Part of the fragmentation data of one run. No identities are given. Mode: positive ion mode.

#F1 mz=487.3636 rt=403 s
ProductMz: 85.1024; 93.0695; 113.1334; 133.0892; 184.1311; 185.1274; 193.0060; 221.0355; 221.1370; 235.1736; 305.1545; 366.2507; 408.3159; 416.2324; 445.3086; 471.4117; 484.2716; 487.3645
RelativeIntensity: 0.02; 0.02; 0.02; 0.02; 0.04; 0.03; 0.02; 0.03; 0.02; 0.02; 0.03; 0.02; 0.02; 0.02; 0.03; 0.03; 0.02; 1.00

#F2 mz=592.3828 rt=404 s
ProductMz: 181.1212; 210.1172; 237.1699; 256.1254; 260.1883; 301.9984; 396.4745; 409.3568; 410.3405; 413.3795; 455.5045; 532.3005; 539.2967; 589.4313; 590.3039; 590.4302; 590.6444; 592.3858
RelativeIntensity: 0.06; 0.07; 0.05; 0.06; 0.06; 0.07; 0.06; 0.09; 0.06; 0.07; 0.07; 0.05; 0.09; 0.76; 0.06; 0.20; 0.06; 1.00

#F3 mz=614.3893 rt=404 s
ProductMz: 89.0585; 117.0724; 173.1178; 213.2280; 278.1708; 302.2205; 322.9740; 327.2111; 367.7655; 371.2416; 435.3533; 480.3106; 481.2423; 489.8327; 555.8619; 603.4106; 611.4149; 614.3912
RelativeIntensity: 0.10; 0.06; 0.04; 0.04; 0.04; 0.05; 0.05; 0.04; 0.04; 0.05; 0.05; 0.04; 0.05; 0.04; 0.04; 0.05; 0.08; 1.00

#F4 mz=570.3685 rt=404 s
ProductMz: 85.0990; 87.0416; 95.0166; 133.0825; 229.0392; 242.9236; 265.1608; 286.1462; 327.2037; 339.2545; 345.2309; 386.2397; 488.3028; 493.8108; 509.2306; 553.4440; 559.8880; 570.3716
RelativeIntensity: 0.04; 0.05; 0.05; 0.04; 0.05; 0.04; 0.04; 0.05; 0.07; 0.05; 0.05; 0.04; 0.04; 0.06; 0.04; 0.06; 0.05; 1.00

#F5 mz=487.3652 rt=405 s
ProductMz: 133.0840; 153.0081; 210.1180; 224.8797; 253.1387; 285.1788; 304.9800; 310.2614; 313.9416; 437.2425; 441.3288; 442.9324; 453.9137; 475.9516; 478.3336; 480.2797; 485.3399; 487.3582
RelativeIntensity: 0.03; 0.02; 0.02; 0.02; 0.02; 0.02; 0.03; 0.02; 0.02; 0.03; 0.02; 0.02; 0.03; 0.03; 0.02; 0.03; 0.02; 1.00

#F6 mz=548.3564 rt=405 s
ProductMz: 133.0852; 146.0898; 168.1127; 181.0853; 199.1503; 249.1105; 267.1717; 289.1460; 291.2426; 399.1834; 444.9966; 460.0677; 489.3378; 545.3971; 545.8577; 546.3613; 546.4106; 548.3549
RelativeIntensity: 0.08; 0.06; 0.06; 0.05; 0.06; 0.05; 0.06; 0.05; 0.07; 0.05; 0.05; 0.05; 0.05; 0.55; 0.06; 0.16; 0.34; 1.00

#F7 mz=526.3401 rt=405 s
ProductMz: 80.0563; 85.0918; 89.0597; 113.1301; 133.0878; 199.1243; 261.1322; 315.2915; 373.0941; 424.2542; 445.0267; 479.3510; 493.3431; 495.3221; 523.3146; 523.8405; 524.6711; 526.3423
RelativeIntensity: 0.05; 0.05; 0.06; 0.05; 0.10; 0.04; 0.05; 0.04; 0.04; 0.04; 0.04; 0.05; 0.05; 0.05; 0.09; 0.04; 0.10; 1.00

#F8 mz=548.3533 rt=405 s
ProductMz: 85.1001; 133.0878; 168.1040; 169.0280; 177.1121; 178.1144; 215.1911; 251.0912; 276.1603; 294.9976; 301.2112; 305.0727; 490.4488; 537.8596; 545.4041; 546.3746; 546.4089; 548.3561
RelativeIntensity: 0.09; 0.11; 0.06; 0.06; 0.06; 0.06; 0.07; 0.07; 0.07; 0.06; 0.07; 0.06; 0.06; 0.07; 0.58; 0.12; 0.29; 1.00

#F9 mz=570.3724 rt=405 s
ProductMz: 89.0591; 102.0664; 129.0878; 145.0772; 173.0805; 177.1016; 221.1262; 237.1143; 239.1568; 243.1594; 257.1190; 313.0951; 377.2061; 521.2781; 536.0786; 553.4304; 568.3576; 570.3663
RelativeIntensity: 0.07; 0.03; 0.03; 0.05; 0.03; 0.03; 0.04; 0.05; 0.04; 0.03; 0.03; 0.04; 0.05; 0.04; 0.04; 0.04; 0.08; 1.00

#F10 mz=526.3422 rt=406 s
ProductMz: 85.1016; 89.0602; 113.1291; 131.1101; 133.0848; 144.0828; 147.1120; 177.1152; 210.1094; 327.2012; 341.2230; 374.1474; 501.3279; 506.9108; 509.4166; 523.3213; 524.6558; 526.3423
RelativeIntensity: 0.03; 0.07; 0.03; 0.02; 0.04; 0.03; 0.03; 0.07; 0.03; 0.03; 0.03; 0.02; 0.02; 0.03; 0.03; 0.07; 0.04; 1.00

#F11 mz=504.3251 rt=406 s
ProductMz: 89.0604; 132.0723; 133.0890; 158.9551; 177.1137; 239.1427; 281.0762; 323.2340; 351.9622; 373.2364; 385.6924; 400.2831; 431.2682; 500.9248; 501.3759; 502.2996; 502.3859; 504.3257
RelativeIntensity: 0.06; 0.05; 0.13; 0.07; 0.07; 0.10; 0.05; 0.11; 0.05; 0.05; 0.07; 0.06; 0.05; 0.07; 0.28; 0.12; 0.25; 1.00

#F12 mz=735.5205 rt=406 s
ProductMz: 133.0889; 135.1109; 172.0346; 185.0491; 245.1491; 309.2841; 375.2837; 439.2451; 459.2527; 542.2839; 617.3157; 677.2935; 727.9623; 731.9580; 732.4763; 733.4342; 733.4750; 735.5200
RelativeIntensity: 0.09; 0.07; 0.05; 0.05; 0.07; 0.07; 0.05; 0.06; 0.06; 0.06; 0.05; 0.05; 0.05; 0.17; 0.08; 0.08; 0.10; 1.00

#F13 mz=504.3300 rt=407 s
ProductMz: 133.0840; 141.1648; 190.0584; 199.1254; 243.1523; 442.2358; 443.2692; 452.0375; 458.3200; 464.5511; 490.6506; 493.8380; 497.9099; 501.2876; 501.3778; 501.7959; 502.3768; 504.3277
RelativeIntensity: 0.09; 0.04; 0.06; 0.04; 0.04; 0.05; 0.04; 0.03; 0.03; 0.04; 0.04; 0.05; 0.04; 0.07; 0.33; 0.05; 0.18; 1.00

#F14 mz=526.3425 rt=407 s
ProductMz: 83.0921; 113.1298; 133.0859; 141.1632; 166.0912; 177.1125; 177.1333; 210.1293; 242.9532; 266.1498; 270.1364; 271.3037; 283.1732; 503.3063; 506.3479; 515.3512; 523.9206; 526.3362
RelativeIntensity: 0.05; 0.05; 0.10; 0.08; 0.05; 0.09; 0.05; 0.08; 0.06; 0.04; 0.06; 0.05; 0.05; 0.05; 0.06; 0.12; 0.05; 1.00

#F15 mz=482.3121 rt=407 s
ProductMz: 85.0996; 89.0566; 99.1184; 126.1459; 133.0867; 205.1451; 210.1185; 237.1125; 264.0759; 283.1721; 297.1402; 299.0570; 315.2809; 451.2290; 466.3809; 471.8358; 479.2885; 482.3138
RelativeIntensity: 0.07; 0.06; 0.04; 0.04; 0.10; 0.04; 0.05; 0.06; 0.03; 0.03; 0.04; 0.04; 0.04; 0.04; 0.05; 0.05; 0.09; 1.00

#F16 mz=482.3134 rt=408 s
ProductMz: 89.0601; 120.0778; 131.1098; 133.0874; 177.1103; 221.1399; 227.2419; 267.1797; 338.9824; 367.7441; 433.5017; 437.2411; 465.3739; 468.3119; 471.2777; 479.3065; 479.8157; 482.3154
RelativeIntensity: 0.14; 0.05; 0.05; 0.17; 0.06; 0.07; 0.05; 0.05; 0.05; 0.06; 0.05; 0.07; 0.07; 0.08; 0.07; 0.11; 0.06; 1.00

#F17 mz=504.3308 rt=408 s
ProductMz: 81.0702; 89.0689; 113.1307; 177.1089; 183.2096; 232.1278; 233.1350; 279.2072; 347.1201; 449.8953; 462.1962; 463.9778; 479.0247; 486.3569; 501.3687; 501.4673; 502.3777; 504.3282
RelativeIntensity: 0.05; 0.05; 0.10; 0.10; 0.05; 0.06; 0.07; 0.05; 0.06; 0.05; 0.05; 0.06; 0.05; 0.08; 0.20; 0.04; 0.19; 1.00

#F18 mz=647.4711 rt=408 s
ProductMz: 133.0821; 203.0122; 240.8886; 279.1515; 293.2185; 338.9318; 439.2624; 483.2218; 545.3148; 578.5906; 590.7778; 643.9282; 643.9997; 644.1324; 644.3834; 644.4202; 645.0122; 647.4637
RelativeIntensity: 0.07; 0.07; 0.08; 0.07; 0.07; 0.12; 0.09; 0.08; 0.08; 0.07; 0.08; 0.37; 0.15; 0.07; 0.10; 0.16; 0.08; 1.00

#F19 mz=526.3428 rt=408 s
ProductMz: 85.1044; 98.0961; 113.1326; 114.1210; 124.0811; 133.0856; 133.1033; 187.1542; 202.1046; 336.2090; 342.3083; 515.3535; 523.3018; 523.8107; 524.3045; 524.3771; 524.6547; 526.3407
RelativeIntensity: 0.05; 0.05; 0.05; 0.05; 0.06; 0.09; 0.06; 0.05; 0.05; 0.06; 0.06; 0.08; 0.11; 0.14; 0.09; 0.06; 0.11; 1.00

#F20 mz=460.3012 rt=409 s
ProductMz: 89.0571; 111.1199; 135.0829; 149.0416; 165.1615; 223.0630; 225.0421; 290.0806; 299.0611; 355.0680; 392.8522; 418.2306; 430.4627; 457.2993; 457.3552; 457.7902; 458.3454; 460.3019
RelativeIntensity: 0.05; 0.05; 0.05; 0.04; 0.04; 0.06; 0.13; 0.04; 0.07; 0.05; 0.04; 0.06; 0.04; 0.07; 0.19; 0.10; 0.12; 1.00

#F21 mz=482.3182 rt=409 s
ProductMz: 89.0557; 94.0709; 117.0928; 133.0830; 143.8848; 151.0818; 155.0961; 170.0702; 177.1101; 193.0191; 223.0621; 225.0438; 227.0361; 328.8145; 427.2954; 479.2917; 480.3244; 482.3169
RelativeIntensity: 0.07; 0.03; 0.03; 0.05; 0.03; 0.04; 0.03; 0.04; 0.07; 0.04; 0.03; 0.08; 0.03; 0.03; 0.03; 0.03; 0.05; 1.00

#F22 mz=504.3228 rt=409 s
ProductMz: 85.1026; 87.0430; 111.0742; 147.0636; 166.9477; 177.1197; 271.2644; 302.9937; 329.1805; 419.1963; 459.3381; 462.5352; 501.3755; 501.7963; 501.8301; 502.3763; 502.8170; 504.3278
RelativeIntensity: 0.04; 0.04; 0.05; 0.04; 0.03; 0.04; 0.05; 0.04; 0.03; 0.05; 0.04; 0.04; 0.23; 0.06; 0.07; 0.11; 0.04; 1.00

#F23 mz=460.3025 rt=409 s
ProductMz: 85.1018; 127.0711; 133.0870; 166.0921; 173.0983; 225.0520; 226.0410; 284.1859; 297.0818; 299.0652; 300.0740; 367.7627; 371.0985; 457.2976; 457.3558; 458.2851; 458.3593; 460.3030
RelativeIntensity: 0.04; 0.03; 0.06; 0.03; 0.03; 0.08; 0.05; 0.03; 0.04; 0.07; 0.04; 0.04; 0.05; 0.07; 0.24; 0.05; 0.17; 1.00

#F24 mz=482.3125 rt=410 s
ProductMz: 89.0579; 98.1027; 124.0795; 133.0884; 135.0056; 177.1128; 221.1364; 223.0709; 262.1278; 283.1995; 303.1411; 351.1670; 430.3886; 440.3521; 479.3024; 479.7787; 480.2690; 482.3122
RelativeIntensity: 0.06; 0.05; 0.06; 0.06; 0.05; 0.05; 0.04; 0.06; 0.05; 0.06; 0.05; 0.04; 0.05; 0.06; 0.15; 0.09; 0.06; 1.00

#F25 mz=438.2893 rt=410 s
ProductMz: 87.0564; 100.9842; 115.0636; 133.0879; 139.0373; 141.9991; 173.0865; 179.1703; 189.1656; 221.1423; 232.0638; 263.2446; 274.0228; 278.0880; 299.2610; 356.2246; 427.7983; 438.2886
RelativeIntensity: 0.04; 0.06; 0.05; 0.04; 0.05; 0.07; 0.04; 0.04; 0.05; 0.06; 0.04; 0.06; 0.04; 0.05; 0.05; 0.04; 0.06; 1.00

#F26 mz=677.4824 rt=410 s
ProductMz: 119.0794; 176.1005; 224.9836; 261.1529; 326.0829; 352.9019; 367.2292; 367.2536; 415.2477; 475.0673; 483.3061; 489.3691; 508.3222; 520.5792; 589.3845; 674.4114; 675.3773; 677.4854
RelativeIntensity: 0.04; 0.04; 0.04; 0.05; 0.05; 0.04; 0.04; 0.04; 0.04; 0.04; 0.04; 0.04; 0.04; 0.04; 0.04; 0.04; 0.05; 1.00

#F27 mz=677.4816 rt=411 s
ProductMz: 133.0854; 198.9474; 271.3179; 276.8795; 323.1328; 344.0434; 353.2291; 374.2513; 419.2128; 532.0815; 591.2250; 615.3979; 625.6893; 657.2456; 664.1407; 675.4120; 675.4684; 677.4763
RelativeIntensity: 0.07; 0.04; 0.03; 0.04; 0.04; 0.03; 0.05; 0.04; 0.03; 0.04; 0.04; 0.03; 0.03; 0.03; 0.05; 0.05; 0.04; 1.00

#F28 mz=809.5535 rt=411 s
ProductMz: 194.9347; 218.0396; 323.1041; 333.2059; 337.0653; 417.1987; 442.9993; 490.1685; 490.6947; 493.0645; 530.3491; 687.8363; 793.4993; 805.5324; 806.4651; 806.5959; 807.3019; 809.5593
RelativeIntensity: 0.02; 0.02; 0.02; 0.02; 0.02; 0.02; 0.02; 0.02; 0.02; 0.02; 0.02; 0.02; 0.02; 0.02; 0.03; 0.02; 0.02; 1.00

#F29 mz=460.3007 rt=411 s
ProductMz: 95.0822; 133.0931; 135.0116; 149.0013; 157.8952; 203.1405; 223.0640; 283.1756; 297.1637; 323.6953; 329.2055; 349.0621; 355.0763; 433.0186; 457.3463; 457.7616; 458.3531; 460.3023
RelativeIntensity: 0.06; 0.04; 0.06; 0.04; 0.05; 0.04; 0.07; 0.04; 0.06; 0.05; 0.05; 0.05; 0.04; 0.04; 0.11; 0.05; 0.15; 1.00

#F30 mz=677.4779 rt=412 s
ProductMz: 80.9454; 123.1209; 134.0870; 281.2741; 301.2122; 315.1943; 323.2079; 379.1775; 460.3045; 489.2030; 506.1896; 636.0245; 639.3581; 643.4157; 674.4441; 674.9279; 675.4080; 677.4756
RelativeIntensity: 0.04; 0.03; 0.03; 0.03; 0.03; 0.03; 0.04; 0.04; 0.04; 0.03; 0.03; 0.03; 0.03; 0.04; 0.11; 0.03; 0.03; 1.00

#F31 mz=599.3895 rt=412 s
ProductMz: 89.0607; 133.0848; 146.0921; 149.0934; 170.9715; 203.1259; 232.1312; 276.9388; 286.2621; 323.7378; 328.0613; 370.0108; 596.2926; 596.4064; 597.2733; 597.3727; 597.8647; 599.3828
RelativeIntensity: 0.04; 0.11; 0.04; 0.04; 0.04; 0.04; 0.05; 0.04; 0.04; 0.05; 0.04; 0.04; 0.04; 0.04; 0.05; 0.26; 0.08; 1.00

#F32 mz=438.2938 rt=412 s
ProductMz: 89.0617; 104.9920; 134.1000; 145.0179; 151.9795; 153.0677; 191.1809; 212.1309; 215.1054; 230.9586; 251.0704; 275.1583; 291.2614; 311.1533; 341.1060; 393.9634; 396.0340; 436.3432
RelativeIntensity: 1.00; 0.80; 0.70; 0.57; 0.66; 0.43; 0.61; 0.91; 0.50; 0.50; 0.59; 0.52; 0.43; 0.43; 0.43; 0.48; 0.73; 0.52

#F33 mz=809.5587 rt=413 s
ProductMz: 87.0420; 179.1408; 227.0104; 251.1321; 283.0125; 283.1489; 345.1765; 482.9960; 618.2495; 788.5072; 805.3531; 805.4222; 805.4972; 806.9906; 807.5289; 807.6640; 807.9655; 809.5613
RelativeIntensity: 0.02; 0.04; 0.03; 0.03; 0.03; 0.03; 0.03; 0.03; 0.02; 0.02; 0.03; 0.03; 0.04; 0.03; 0.03; 0.03; 0.03; 1.00

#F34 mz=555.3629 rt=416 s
ProductMz: 89.0592; 100.1226; 101.0616; 133.0873; 177.1164; 213.1406; 221.1246; 246.1419; 263.0904; 263.1101; 309.2239; 343.2722; 405.3353; 447.2557; 522.3269; 535.4791; 553.3467; 555.3608
RelativeIntensity: 0.09; 0.05; 0.06; 0.08; 0.06; 0.07; 0.05; 0.06; 0.07; 0.06; 0.05; 0.06; 0.06; 0.05; 0.06; 0.05; 0.20; 1.00

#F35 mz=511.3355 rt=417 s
ProductMz: 85.0978; 87.0459; 89.0598; 221.1251; 323.1140; 330.7678; 433.2134; 466.9301; 473.3719; 480.3002; 500.3394; 500.8391; 508.7993; 509.2362; 509.3277; 509.3958; 509.8173; 511.3385
RelativeIntensity: 0.06; 0.07; 0.08; 0.04; 0.04; 0.04; 0.07; 0.04; 0.05; 0.07; 0.05; 0.05; 0.06; 0.06; 0.12; 0.06; 0.08; 1.00

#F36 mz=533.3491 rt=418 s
ProductMz: 85.0983; 89.0438; 133.0887; 221.1413; 257.1910; 296.3344; 309.2711; 322.1559; 414.9977; 441.2902; 465.8403; 530.3449; 530.8668; 530.9495; 531.3302; 531.3687; 531.8442; 533.3471
RelativeIntensity: 0.04; 0.03; 0.05; 0.05; 0.03; 0.04; 0.06; 0.04; 0.04; 0.04; 0.04; 0.07; 0.08; 0.03; 0.15; 0.17; 0.11; 1.00

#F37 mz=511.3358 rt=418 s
ProductMz: 89.0558; 204.0189; 258.2520; 268.0139; 311.2881; 315.2917; 353.2040; 356.1883; 390.1111; 395.3123; 409.2378; 426.0759; 482.8097; 495.2771; 507.3423; 509.3342; 509.8114; 511.3345
RelativeIntensity: 0.05; 0.05; 0.03; 0.03; 0.04; 0.04; 0.05; 0.04; 0.04; 0.04; 0.07; 0.04; 0.04; 0.04; 0.05; 0.09; 0.05; 1.00

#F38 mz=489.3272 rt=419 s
ProductMz: 89.0587; 102.0674; 125.0461; 133.0863; 243.0869; 315.1954; 377.1957; 387.9671; 416.4134; 438.1748; 451.2388; 460.8110; 472.3432; 478.8364; 486.8116; 487.2889; 487.3298; 487.7888
RelativeIntensity: 0.64; 0.36; 0.32; 1.00; 0.27; 0.31; 0.27; 0.27; 0.26; 0.35; 0.65; 0.27; 0.52; 0.45; 0.38; 0.77; 0.83; 0.38

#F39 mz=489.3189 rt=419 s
ProductMz: 101.0559; 103.0728; 119.0857; 127.1631; 133.0840; 134.0881; 177.1128; 275.0039; 321.1582; 353.3066; 387.2290; 453.2656; 460.3062; 464.9568; 469.0228; 486.8144; 487.3403; 489.3219
RelativeIntensity: 0.06; 0.06; 0.06; 0.05; 0.10; 0.06; 0.08; 0.05; 0.06; 0.06; 0.05; 0.05; 0.07; 0.09; 0.05; 0.11; 0.10; 1.00

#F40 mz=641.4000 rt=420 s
ProductMz: 89.0603; 131.0801; 145.0883; 169.0789; 219.0602; 309.2758; 310.2819; 319.1838; 360.2597; 370.2366; 405.3455; 452.3476; 473.7248; 577.8747; 606.3525; 619.7353; 639.4224; 641.3942
RelativeIntensity: 0.14; 0.11; 0.10; 0.11; 0.08; 0.43; 0.18; 0.08; 0.09; 0.09; 0.09; 0.08; 0.08; 0.10; 0.09; 0.11; 0.12; 1.00

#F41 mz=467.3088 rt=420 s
ProductMz: 89.0603; 133.0854; 144.0701; 217.1283; 227.2416; 265.0941; 265.1703; 268.1670; 279.1575; 306.9944; 371.2219; 446.2844; 465.1700; 465.2989; 465.3288; 465.4531; 465.7937; 467.3099
RelativeIntensity: 0.11; 0.06; 0.09; 0.09; 0.06; 0.06; 0.06; 0.07; 0.08; 0.06; 0.07; 0.08; 0.05; 0.09; 0.05; 0.06; 0.05; 1.00

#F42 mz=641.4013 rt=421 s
ProductMz: 89.0610; 133.0872; 177.1142; 195.9983; 212.1342; 215.1767; 221.1368; 265.2551; 309.2778; 310.2954; 345.1689; 383.0931; 388.2108; 446.9985; 587.8695; 621.4380; 639.4434; 641.3965
RelativeIntensity: 0.03; 0.07; 0.06; 0.03; 0.03; 0.03; 0.05; 0.05; 0.16; 0.06; 0.05; 0.03; 0.04; 0.03; 0.03; 0.03; 0.04; 1.00

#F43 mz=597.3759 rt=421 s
ProductMz: 87.0425; 133.0843; 152.1498; 155.0976; 188.0975; 215.1233; 219.1187; 287.1020; 308.2326; 309.2769; 310.2838; 329.2014; 400.8009; 429.2176; 459.3586; 594.3582; 595.8422; 597.3726
RelativeIntensity: 0.09; 0.07; 0.05; 0.08; 0.05; 0.07; 0.06; 0.08; 0.07; 0.28; 0.18; 0.07; 0.08; 0.06; 0.07; 0.09; 0.06; 1.00

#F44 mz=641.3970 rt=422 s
ProductMz: 89.0603; 133.0871; 184.0703; 233.0786; 243.1548; 251.2348; 264.7021; 309.2797; 310.2818; 344.1991; 357.2312; 453.7707; 454.2605; 567.7162; 638.3887; 638.9103; 639.4622; 641.3972
RelativeIntensity: 0.15; 0.15; 0.07; 0.06; 0.08; 0.06; 0.05; 0.23; 0.08; 0.06; 0.06; 0.05; 0.05; 0.06; 0.07; 0.12; 0.09; 1.00

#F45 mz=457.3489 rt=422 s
ProductMz: 76.0394; 89.0542; 133.0863; 135.1163; 146.0613; 159.1138; 173.1275; 175.1033; 281.1878; 314.2744; 375.3575; 377.2074; 381.3520; 385.1828; 427.2794; 451.2417; 455.3495; 457.3519
RelativeIntensity: 0.04; 0.03; 0.03; 0.03; 0.05; 0.04; 0.03; 0.03; 0.03; 0.04; 0.03; 0.03; 0.03; 0.04; 0.04; 0.04; 0.06; 1.00

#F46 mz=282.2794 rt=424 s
ProductMz: 79.0536; 80.9450; 95.0809; 97.0650; 100.0811; 109.0999; 111.1210; 114.0923; 123.0807; 135.1124; 142.1277; 149.1334; 153.1257; 172.9478; 247.2401; 264.2299; 265.2662; 282.2803
RelativeIntensity: 0.07; 0.09; 0.14; 0.12; 0.17; 0.09; 0.13; 0.17; 0.08; 0.08; 0.08; 0.09; 0.08; 0.08; 0.16; 0.12; 0.11; 1.00

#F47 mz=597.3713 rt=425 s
ProductMz: 89.0621; 99.1115; 127.1462; 189.0753; 223.1337; 309.2782; 310.2824; 327.2029; 389.2487; 402.2177; 413.2750; 453.9604; 459.3092; 568.5183; 570.3417; 578.3588; 594.8740; 597.3718
RelativeIntensity: 0.07; 0.05; 0.07; 0.06; 0.04; 0.23; 0.06; 0.04; 0.04; 0.04; 0.04; 0.05; 0.04; 0.05; 0.04; 0.04; 0.04; 1.00

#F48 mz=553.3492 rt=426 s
ProductMz: 89.0610; 123.0402; 131.0697; 133.0863; 177.1175; 227.2096; 255.1220; 257.1912; 259.1611; 265.2535; 277.1924; 289.1560; 309.2844; 310.2792; 529.1389; 550.3030; 551.3412; 553.3486
RelativeIntensity: 0.16; 0.05; 0.05; 0.13; 0.09; 0.07; 0.06; 0.06; 0.08; 0.07; 0.06; 0.07; 0.19; 0.08; 0.06; 0.06; 0.06; 1.00

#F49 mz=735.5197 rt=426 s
ProductMz: 184.0672; 236.1522; 329.0618; 550.4979; 583.7786; 633.3952; 652.1503; 715.9039; 716.4803; 731.4987; 731.5520; 731.9567; 732.4939; 732.7796; 733.2520; 733.3872; 733.4342; 735.5206
RelativeIntensity: 0.02; 0.02; 0.02; 0.02; 0.02; 0.04; 0.03; 0.02; 0.02; 0.06; 0.02; 0.02; 0.09; 0.02; 0.03; 0.03; 0.04; 1.00

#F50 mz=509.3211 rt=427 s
ProductMz: 89.0640; 133.0887; 134.1025; 145.0873; 171.1036; 183.2163; 218.0925; 265.2404; 287.2190; 309.2798; 310.2875; 327.0427; 374.1934; 445.4036; 493.2389; 506.8263; 507.2716; 509.3218
RelativeIntensity: 0.11; 0.15; 0.06; 0.07; 0.08; 0.08; 0.06; 0.07; 0.11; 0.14; 0.06; 0.08; 0.09; 0.06; 0.07; 0.11; 0.11; 1.00

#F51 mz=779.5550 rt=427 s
ProductMz: 137.0562; 261.1441; 272.9321; 293.9842; 342.2157; 413.2165; 421.3526; 423.2871; 495.2704; 522.1557; 605.3305; 621.3742; 641.0954; 645.2748; 775.5167; 776.4989; 777.5344; 779.5525
RelativeIntensity: 0.03; 0.02; 0.02; 0.03; 0.02; 0.02; 0.02; 0.02; 0.03; 0.02; 0.02; 0.02; 0.02; 0.02; 0.12; 0.05; 0.02; 1.00

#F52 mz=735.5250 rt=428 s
ProductMz: 113.9644; 189.0539; 205.1215; 224.1765; 287.1470; 451.3233; 463.9829; 483.7967; 511.1449; 620.3723; 674.4812; 726.1073; 731.4496; 731.4987; 732.5022; 733.4417; 733.4989; 735.5190
RelativeIntensity: 0.02; 0.02; 0.02; 0.02; 0.02; 0.03; 0.02; 0.02; 0.02; 0.02; 0.02; 0.02; 0.02; 0.02; 0.06; 0.04; 0.04; 1.00

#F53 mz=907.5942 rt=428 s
ProductMz: 89.0605; 131.1065; 215.0865; 385.2161; 401.2385; 465.2198; 486.2972; 490.3712; 511.7832; 528.3298; 625.3685; 841.3407; 850.5103; 868.0484; 895.9930; 904.9775; 905.6071; 907.5928
RelativeIntensity: 0.04; 0.04; 0.04; 0.04; 0.03; 0.03; 0.03; 0.03; 0.04; 0.04; 0.04; 0.03; 0.05; 0.04; 0.04; 0.03; 0.04; 1.00

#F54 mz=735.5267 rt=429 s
ProductMz: 107.1004; 201.1599; 215.1280; 319.2298; 321.1969; 322.1615; 347.2584; 419.2345; 522.2516; 527.4422; 563.5059; 682.3870; 731.4896; 732.4847; 733.3620; 733.4136; 733.5030; 735.5229
RelativeIntensity: 0.02; 0.02; 0.02; 0.02; 0.02; 0.02; 0.02; 0.03; 0.03; 0.02; 0.02; 0.02; 0.03; 0.04; 0.03; 0.04; 0.13; 1.00

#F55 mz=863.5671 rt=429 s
ProductMz: 85.0994; 113.0794; 133.0843; 207.9980; 263.0930; 477.2784; 493.2805; 501.3036; 541.8622; 548.2075; 558.3560; 730.7526; 760.3425; 765.3789; 815.1544; 821.5288; 861.5522; 863.5698
RelativeIntensity: 0.04; 0.05; 0.04; 0.03; 0.05; 0.03; 0.07; 0.05; 0.05; 0.04; 0.03; 0.06; 0.03; 0.05; 0.06; 0.03; 0.07; 1.00

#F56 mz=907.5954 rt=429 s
ProductMz: 115.0451; 183.2105; 298.1750; 324.2677; 456.8846; 511.3271; 583.4406; 625.3555; 735.5184; 833.4054; 836.8400; 860.9521; 887.6451; 888.9114; 898.5418; 903.6516; 905.5492; 907.5975
RelativeIntensity: 0.03; 0.04; 0.04; 0.04; 0.03; 0.03; 0.04; 0.04; 0.04; 0.03; 0.04; 0.03; 0.03; 0.04; 0.03; 0.05; 0.06; 1.00

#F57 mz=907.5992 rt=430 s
ProductMz: 249.0238; 301.0398; 423.2999; 434.1416; 495.2384; 497.0049; 497.1922; 525.2318; 567.3935; 736.4213; 753.0405; 753.4293; 846.6252; 851.3728; 854.5532; 903.5816; 905.6168; 907.6014
RelativeIntensity: 0.03; 0.04; 0.03; 0.03; 0.04; 0.03; 0.04; 0.03; 0.03; 0.03; 0.04; 0.05; 0.03; 0.03; 0.04; 0.03; 0.03; 1.00

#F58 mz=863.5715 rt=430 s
ProductMz: 131.1113; 157.0930; 239.0824; 273.1956; 273.2635; 394.0457; 405.0783; 407.1537; 431.1599; 521.3835; 541.3688; 654.3472; 697.8673; 714.1720; 859.5026; 861.5323; 861.6635; 863.5693
RelativeIntensity: 0.04; 0.04; 0.03; 0.05; 0.04; 0.04; 0.04; 0.04; 0.04; 0.04; 0.04; 0.05; 0.04; 0.05; 0.04; 0.05; 0.05; 1.00

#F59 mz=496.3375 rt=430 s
ProductMz: 81.0698; 134.1020; 151.0954; 167.0746; 177.1086; 189.0484; 241.1517; 265.9871; 267.1522; 284.1815; 323.2117; 326.1692; 327.2081; 337.0183; 437.2511; 454.2377; 479.3999; 480.3977
RelativeIntensity: 0.69; 0.67; 0.57; 1.00; 0.83; 0.88; 0.57; 0.52; 0.48; 0.48; 0.43; 0.64; 0.45; 0.86; 0.50; 0.52; 0.67; 0.62

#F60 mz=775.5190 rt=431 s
ProductMz: 87.0830; 89.0626; 203.1099; 213.1072; 245.1017; 257.1252; 302.2717; 316.2983; 329.3040; 472.9210; 601.4188; 652.4147; 658.7405; 691.4420; 765.4674; 771.5090; 773.5204; 775.5173
RelativeIntensity: 0.04; 0.05; 0.03; 0.05; 0.03; 0.04; 0.04; 0.03; 0.04; 0.04; 0.04; 0.05; 0.05; 0.04; 0.04; 0.04; 0.04; 1.00

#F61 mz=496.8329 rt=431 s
ProductMz: 87.0398; 89.0595; 133.0886; 147.1025; 178.1344; 183.2168; 207.1089; 209.0150; 221.1363; 242.9522; 286.8614; 315.3098; 324.1337; 333.0661; 425.8727; 437.3436; 494.3075; 496.8289
RelativeIntensity: 0.16; 0.25; 0.13; 0.15; 0.13; 0.30; 0.15; 0.13; 0.13; 0.14; 0.15; 0.13; 0.17; 0.14; 0.14; 0.21; 0.17; 1.00

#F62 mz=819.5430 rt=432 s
ProductMz: 99.1164; 123.1171; 222.1178; 311.0799; 337.2828; 411.2580; 418.9846; 522.3006; 531.2752; 537.2897; 600.4277; 733.3374; 767.0388; 774.2385; 783.5017; 816.5088; 817.5139; 819.5396
RelativeIntensity: 0.04; 0.05; 0.04; 0.04; 0.05; 0.04; 0.04; 0.05; 0.04; 0.06; 0.04; 0.06; 0.04; 0.06; 0.04; 0.06; 0.05; 1.00

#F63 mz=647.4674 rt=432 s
ProductMz: 101.0635; 119.0849; 161.1467; 185.0658; 241.2007; 333.2115; 435.2887; 491.2365; 493.0128; 504.6089; 505.3419; 643.9801; 644.0318; 644.4470; 644.5862; 645.0066; 645.4299; 647.4711
RelativeIntensity: 0.01; 0.01; 0.03; 0.02; 0.01; 0.01; 0.02; 0.02; 0.02; 0.02; 0.02; 0.02; 0.02; 0.12; 0.02; 0.02; 0.04; 1.00

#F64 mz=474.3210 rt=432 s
ProductMz: 81.0705; 90.0614; 133.0916; 161.1130; 196.0829; 202.9462; 228.1476; 246.0988; 273.2305; 284.2775; 285.0925; 324.1571; 334.3291; 359.1002; 363.1819; 458.3111; 471.3521; 474.3158
RelativeIntensity: 0.08; 0.10; 0.14; 0.11; 0.10; 0.08; 0.09; 0.09; 0.08; 0.07; 0.14; 0.07; 0.11; 0.11; 0.07; 0.07; 0.28; 1.00

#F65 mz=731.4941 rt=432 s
ProductMz: 103.0741; 134.0889; 159.0362; 297.1526; 356.3627; 382.8149; 449.2471; 459.2934; 469.3841; 497.2894; 544.2894; 615.4661; 632.4824; 657.9135; 681.4000; 727.5122; 728.4128; 731.4921
RelativeIntensity: 0.06; 0.05; 0.06; 0.05; 0.06; 0.08; 0.07; 0.09; 0.06; 0.05; 0.05; 0.05; 0.05; 0.05; 0.06; 0.05; 0.05; 1.00

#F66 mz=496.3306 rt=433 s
ProductMz: 87.0436; 89.0549; 121.0630; 133.0923; 181.1935; 184.0721; 191.1262; 315.2865; 327.1860; 361.2029; 367.2329; 423.2905; 435.2355; 448.0665; 457.3412; 477.9517; 493.3626; 496.3280
RelativeIntensity: 0.07; 0.06; 0.05; 0.09; 0.06; 0.07; 0.17; 0.05; 0.07; 0.09; 0.05; 0.05; 0.05; 0.07; 0.07; 0.05; 0.09; 1.00

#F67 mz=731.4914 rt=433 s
ProductMz: 199.1262; 213.0970; 227.0607; 296.1842; 325.2114; 367.1846; 371.1673; 467.3783; 475.8013; 478.1464; 488.9230; 497.3855; 531.3593; 672.5977; 685.4882; 717.4240; 728.4432; 731.4971
RelativeIntensity: 0.07; 0.10; 0.08; 0.07; 0.06; 0.06; 0.09; 0.06; 0.07; 0.07; 0.09; 0.07; 0.07; 0.07; 0.07; 0.07; 0.12; 1.00

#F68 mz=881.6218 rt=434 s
ProductMz: 95.0767; 184.0689; 234.0680; 299.1472; 313.2688; 354.3047; 371.2320; 421.1175; 467.3543; 491.2117; 644.4602; 708.7653; 798.9072; 841.5084; 855.4299; 858.0511; 879.5208; 881.6101
RelativeIntensity: 0.06; 0.05; 0.05; 0.06; 0.06; 0.05; 0.05; 0.05; 0.05; 0.05; 0.05; 0.05; 0.05; 0.05; 0.08; 0.06; 0.07; 1.00

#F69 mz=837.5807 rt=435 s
ProductMz: 231.1557; 232.0614; 241.0289; 249.1125; 283.2823; 343.0901; 385.2667; 406.9850; 475.2873; 590.1550; 591.7519; 651.5239; 717.4199; 780.9448; 826.0001; 833.5070; 834.5436; 837.5863
RelativeIntensity: 0.04; 0.04; 0.05; 0.04; 0.06; 0.04; 0.05; 0.04; 0.05; 0.04; 0.04; 0.07; 0.05; 0.04; 0.04; 0.04; 0.05; 1.00

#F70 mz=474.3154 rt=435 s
ProductMz: 80.9457; 133.0847; 172.1183; 193.0274; 193.1028; 199.1517; 260.8691; 315.2751; 320.9776; 364.2430; 397.2393; 415.1430; 440.2652; 444.1994; 471.3628; 471.7857; 472.3755; 474.3158
RelativeIntensity: 0.09; 0.07; 0.07; 0.09; 0.09; 0.06; 0.07; 0.07; 0.05; 0.06; 0.07; 0.06; 0.05; 0.12; 0.27; 0.09; 0.11; 1.00

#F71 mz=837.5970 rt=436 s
ProductMz: 146.1115; 169.0474; 184.0759; 215.1237; 247.9446; 320.1774; 326.2790; 414.8204; 426.8525; 432.9768; 483.2903; 526.3594; 606.0089; 698.9670; 770.9860; 795.0294; 833.5204; 837.5923
RelativeIntensity: 0.05; 0.03; 0.06; 0.03; 0.04; 0.03; 0.03; 0.03; 0.03; 0.03; 0.04; 0.05; 0.03; 0.03; 0.04; 0.04; 0.05; 1.00

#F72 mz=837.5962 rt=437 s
ProductMz: 144.0386; 293.0186; 351.3220; 520.3833; 585.4475; 595.3734; 652.5430; 669.3951; 753.7838; 797.5894; 821.9685; 833.5173; 833.5795; 833.6380; 834.5488; 835.5847; 835.9651; 837.5889
RelativeIntensity: 0.03; 0.04; 0.03; 0.04; 0.03; 0.04; 0.04; 0.04; 0.05; 0.04; 0.04; 0.04; 0.04; 0.03; 0.04; 0.07; 0.04; 1.00

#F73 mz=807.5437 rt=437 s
ProductMz: 184.0735; 185.0776; 213.0527; 401.2706; 459.1898; 474.3153; 496.3284; 550.1523; 586.2680; 666.2242; 691.4955; 749.0706; 779.0510; 803.5048; 804.5001; 805.5167; 805.5600; 807.5389
RelativeIntensity: 0.11; 0.03; 0.04; 0.03; 0.03; 0.03; 0.04; 0.04; 0.03; 0.03; 0.04; 0.03; 0.04; 0.06; 0.10; 0.08; 0.04; 1.00

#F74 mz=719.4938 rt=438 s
ProductMz: 184.0759; 215.1312; 221.1184; 283.2569; 338.3002; 464.2528; 486.2814; 528.3153; 570.7542; 617.7333; 652.7336; 654.0388; 681.4056; 697.6971; 717.0692; 717.4634; 717.5254; 719.4939
RelativeIntensity: 0.03; 0.03; 0.03; 0.04; 0.03; 0.03; 0.03; 0.03; 0.04; 0.04; 0.04; 0.03; 0.03; 0.03; 0.03; 0.06; 0.04; 1.00
